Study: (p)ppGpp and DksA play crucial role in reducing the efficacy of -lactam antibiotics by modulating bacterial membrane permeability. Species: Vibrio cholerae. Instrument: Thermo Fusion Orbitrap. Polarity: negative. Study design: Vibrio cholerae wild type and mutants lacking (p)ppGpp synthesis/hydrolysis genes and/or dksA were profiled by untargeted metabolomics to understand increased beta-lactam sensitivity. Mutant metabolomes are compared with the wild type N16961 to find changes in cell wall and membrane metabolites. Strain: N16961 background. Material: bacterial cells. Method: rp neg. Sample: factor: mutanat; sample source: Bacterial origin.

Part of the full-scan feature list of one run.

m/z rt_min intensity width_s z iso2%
246.9812 8.82 1.3e5 14 - -
387.0262 8.82 5.9e4 52 - -
401.0055 8.82 4.1e4 50 - -
358.9949 8.85 1.5e5 37 1 -
310.9312 8.85 6.0e4 178 - -
312.9730 8.85 3.8e4 9 - -
326.9886 8.91 1.6e5 37 - -
268.9858 8.91 4.5e4 23 - -
386.9899 8.91 4.2e4 48 - -
281.0027 8.94 4.4e4 16 - -
401.9257 8.94 3.9e4 178 - -
405.0167 8.97 9.7e4 44 - -
245.0018 8.97 5.7e4 12 - -
378.9186 8.97 5.3e4 169 - -
329.0039 8.97 4.2e4 32 - -
166.0509 8.97 3.7e4 7 - -
332.9980 8.97 3.6e4 71 - -
335.0137 8.97 3.6e4 66 - -
129.9756 9.00 2.7e5 332 - -
391.0011 9.00 1.6e5 41 1 -
253.1083 9.00 6.5e4 7 - -
265.9508 9.00 5.6e4 169 - -
278.9873 9.00 4.6e4 21 - -
344.9792 9.03 8.3e4 14 - -
306.9984 9.03 5.7e4 36 - -
238.9318 9.03 5.7e4 151 - -
306.9193 9.03 5.4e4 137 - -
418.9962 9.03 4.5e4 44 - -
356.9994 9.03 4.3e4 41 - -
251.0926 9.06 1.9e5 7 - -
256.9856 9.06 1.7e5 7 - -
259.0012 9.06 9.4e4 12 - -
437.0230 9.06 6.4e4 41 - -
280.9828 9.06 5.6e4 11 - -
320.9980 9.06 5.6e4 50 - -
353.0042 9.06 4.8e4 57 - -
361.0101 9.06 4.8e4 34 - -
284.9968 9.06 3.8e4 52 - -
287.0125 9.06 3.5e4 37 - -
343.0035 9.06 3.5e4 11 - -
300.9919 9.09 4.6e4 53 - -
451.0022 9.09 4.2e4 53 - -
423.0074 9.12 1.2e5 37 1 -
376.9855 9.12 1.0e5 30 - -
333.9383 9.12 6.3e4 183 - -
419.0324 9.12 4.1e4 46 - -
389.0056 9.12 3.4e4 50 - -
282.9823 9.15 1.3e5 11 - -
440.9979 9.15 1.0e5 41 - -
328.9880 9.15 6.5e4 11 - -
379.0008 9.15 6.5e4 27 - -
305.0030 9.15 6.1e4 37 - -
346.9944 9.15 5.2e4 23 - -
325.0091 9.15 4.2e4 30 - -
451.0386 9.15 3.6e4 36 - -
408.9917 9.18 1.1e5 34 - -
469.0291 9.18 6.8e4 43 - -
374.9898 9.18 4.8e4 30 - -
403.0011 9.18 4.7e4 55 - -
294.9823 9.18 4.3e4 11 - -
465.0178 9.18 3.4e4 55 - -
314.9886 9.21 2.4e5 9 - -
274.9762 9.21 1.3e5 9 - -
455.0136 9.21 8.7e4 34 1 -
360.9945 9.21 5.7e4 7 - -
452.9230 9.21 5.3e4 125 - -
193.0870 9.24 6.8e5 7 - -
473.0041 9.24 8.8e4 45 - -
487.0198 9.24 8.3e4 43 - -
426.9824 9.24 3.6e4 45 - -
253.1447 9.27 4.7e5 7 - -
207.1027 9.27 2.3e5 7 - -
251.0926 9.27 2.3e5 7 - -
318.9825 9.27 4.7e4 32 - -
298.9934 9.27 4.5e4 14 - -
240.9906 9.27 4.4e4 44 - -
350.9886 9.27 4.2e4 59 - -
317.0028 9.27 3.5e4 46 - -
338.9886 9.30 5.5e4 48 - -
370.9949 9.30 5.1e4 57 - -
385.0104 9.30 4.1e4 53 - -
382.9948 9.30 3.8e4 50 - -
417.0168 9.30 3.8e4 53 - -
302.9873 9.30 3.7e4 57 - -
104.9537 9.30 3.7e4 283 - -
468.9929 9.30 3.4e4 52 - -
248.9606 9.33 2.1e5 167 - -
102.9566 9.33 1.1e5 197 - -
324.9890 9.33 5.1e4 29 - -
501.0355 9.33 4.4e4 41 - -
483.0085 9.33 4.3e4 53 - -
467.0136 9.33 4.3e4 50 - -
362.9410 9.33 3.5e4 132 - -
321.2107 9.36 1.2e5 23 1 -
505.0104 9.36 9.4e4 43 1 -
384.9355 9.36 7.8e4 135 - -
537.0167 9.36 7.6e4 45 - -
490.9948 9.36 6.1e4 50 - -
519.0260 9.36 6.0e4 41 - -
458.9886 9.36 5.8e4 39 - -
